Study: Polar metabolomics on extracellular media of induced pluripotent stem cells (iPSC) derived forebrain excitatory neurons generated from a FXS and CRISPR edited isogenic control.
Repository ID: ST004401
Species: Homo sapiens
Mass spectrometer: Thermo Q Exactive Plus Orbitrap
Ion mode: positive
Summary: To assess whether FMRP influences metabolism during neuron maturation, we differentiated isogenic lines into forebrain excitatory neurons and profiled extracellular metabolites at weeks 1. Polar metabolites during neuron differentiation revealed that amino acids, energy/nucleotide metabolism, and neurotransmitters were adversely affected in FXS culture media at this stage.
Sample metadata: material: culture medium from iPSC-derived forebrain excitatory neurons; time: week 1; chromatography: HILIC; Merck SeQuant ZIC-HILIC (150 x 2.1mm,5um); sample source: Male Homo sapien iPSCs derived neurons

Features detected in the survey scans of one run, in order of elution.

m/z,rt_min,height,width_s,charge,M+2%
104.037,12.75,2.5e4,17,-,-
340.190,12.75,2.3e4,12,-,-
119.093,12.75,2.1e4,12,-,-
137.071,12.77,1.7e5,30,-,-
118.082,12.77,8.6e4,29,-,-
170.129,12.77,2.4e4,16,-,-
140.997,12.77,2.3e4,16,-,-
244.097,12.79,4.2e4,22,-,-
268.099,12.79,3.2e4,25,-,-
129.074,12.79,3.0e4,13,-,-
134.071,12.79,2.9e4,23,-,-
211.072,12.82,4.1e4,27,-,-
164.107,12.82,2.9e4,25,-,-
70.066,12.84,2.0e5,9,-,-
231.069,12.84,8.8e4,35,-,-
105.954,12.84,3.6e4,65,-,-
210.076,12.84,3.5e4,26,-,-
162.076,12.84,3.1e4,62,-,-
242.175,12.84,2.8e4,12,-,-
174.113,12.84,2.6e4,40,-,-
124.041,12.87,1.6e5,36,-,-
445.164,12.87,4.5e4,23,-,-
137.107,12.87,3.7e4,23,-,-
139.988,12.87,3.1e4,14,-,-
167.090,12.87,2.5e4,32,-,-
235.180,12.87,2.0e4,12,-,-
128.071,12.89,3.6e5,71,-,-
103.956,12.89,6.3e4,100,-,-
101.116,12.89,4.4e4,195,-,-
265.045,12.89,3.7e4,36,-,-
159.100,12.89,3.1e4,32,-,-
138.103,12.89,3.0e4,19,-,-
196.170,12.89,2.7e4,14,-,-
340.268,12.89,2.7e4,10,-,-
240.170,12.89,2.4e4,14,-,-
224.134,12.89,2.3e4,13,-,-
186.149,12.89,2.1e4,12,-,-
220.920,12.91,2.5e4,12,-,-
115.050,12.94,3.5e4,26,-,-
140.071,12.94,2.8e4,19,-,-
